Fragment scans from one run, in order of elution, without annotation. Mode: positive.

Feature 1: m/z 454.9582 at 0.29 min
80.948 43
81.928 3
82.945 10
96.922 36
132.941 3
135.003 29
150.977 6
162.169 3
164.930 5
192.037 4
260.949 5
282.137 4
381.025 12
396.991 100
418.982 94
419.038 4

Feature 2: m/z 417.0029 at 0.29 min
62.982 5
80.948 3
96.922 9
112.896 3
199.991 32
255.033 10
269.049 5
323.019 7
337.036 7
353.031 2
359.044 9
381.026 100

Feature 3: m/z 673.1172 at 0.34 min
115.875 3
129.144 3
132.004 3
144.986 3
174.948 3
175.046 4
199.992 10
203.077 7
204.025 9
247.066 3
279.059 6
315.080 64
337.063 100
341.773 3
358.987 3
381.026 44
673.114 6

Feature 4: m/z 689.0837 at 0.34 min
71.917 3
91.880 3
123.986 3
182.043 6
220.100 3
315.044 7
315.080 100
353.036 27
396.995 14
425.064 4

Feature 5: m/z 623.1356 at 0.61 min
102.076 2
102.996 3
132.004 2
164.023 4
181.065 2
225.055 16
243.066 16
269.045 11
287.055 38
305.066 11
330.324 2
331.045 100
349.055 5
460.020 2

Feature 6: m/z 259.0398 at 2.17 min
56.965 7
151.007 6
169.018 11
176.986 5
187.028 7
194.997 46
213.007 100
231.018 9

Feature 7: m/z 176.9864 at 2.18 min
56.050 2
56.965 100
102.055 6
131.069 5
132.996 3
151.007 19
169.017 83

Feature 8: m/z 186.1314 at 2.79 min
61.011 40
62.990 9
72.089 6
75.026 23
77.006 8
79.021 50
81.897 6
84.960 20
89.042 6
93.037 42
95.016 29
107.053 19
128.882 6
130.034 14
139.039 29
145.104 21
152.029 8
163.115 100
166.026 17
175.031 63
181.125 9

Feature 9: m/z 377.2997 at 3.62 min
87.111 3
119.086 4
133.101 3
145.101 5
159.117 3
163.142 3
185.132 3
199.148 3
203.173 6
209.133 5
217.189 10
227.144 4
231.205 7
245.154 6
245.221 3
247.169 3
258.229 4
273.186 3
323.267 5
341.278 6
359.289 100
377.299 15

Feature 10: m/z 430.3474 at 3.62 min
109.101 2
133.101 2
163.142 3
199.148 2
203.174 2
216.183 2
217.190 8
227.142 5
231.205 3
245.154 6
247.171 3
257.223 2
273.184 2
323.268 6
341.278 5
358.281 21
359.289 100
360.292 2
377.299 33
377.344 3
416.812 2

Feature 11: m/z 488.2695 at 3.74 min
56.078 5
142.171 6
151.087 6
444.279 8
452.243 9
464.050 7
470.258 13
488.269 100

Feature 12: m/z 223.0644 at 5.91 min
55.926 25
84.960 100
223.064 60

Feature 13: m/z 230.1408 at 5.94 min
57.012 7
148.087 16
192.910 6
230.140 100

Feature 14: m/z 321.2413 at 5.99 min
55.903 7
77.880 7
105.845 7
199.962 7
223.908 7
246.155 7
274.856 13
299.130 12
317.661 9
321.241 100

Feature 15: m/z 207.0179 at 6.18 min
95.086 2
115.964 100
116.972 5
124.087 5
133.975 32
142.976 2
156.991 3
165.991 5
184.002 12

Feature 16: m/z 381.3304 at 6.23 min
58.905 4
66.983 4
77.949 4
108.085 5
129.048 23
145.043 19
314.143 5
363.319 8
381.330 100

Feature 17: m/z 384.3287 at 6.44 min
52.064 5
83.085 7
85.114 5
92.053 12
95.086 6
97.101 8
100.116 5
116.144 6
167.112 6
323.291 6
338.341 13
384.330 100

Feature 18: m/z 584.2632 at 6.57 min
211.086 5
213.102 4
224.107 3
227.118 13
269.105 5
271.108 4
271.144 4
286.131 34
297.123 4
298.130 2
299.139 100
584.260 5

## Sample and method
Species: Homo sapiens
Instrument: Q Exactive
Study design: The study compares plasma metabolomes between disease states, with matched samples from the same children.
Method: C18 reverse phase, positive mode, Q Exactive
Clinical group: Kawasaki disease, acute illness
Material: blood plasma
Extract: methanol-water 4:1
Title: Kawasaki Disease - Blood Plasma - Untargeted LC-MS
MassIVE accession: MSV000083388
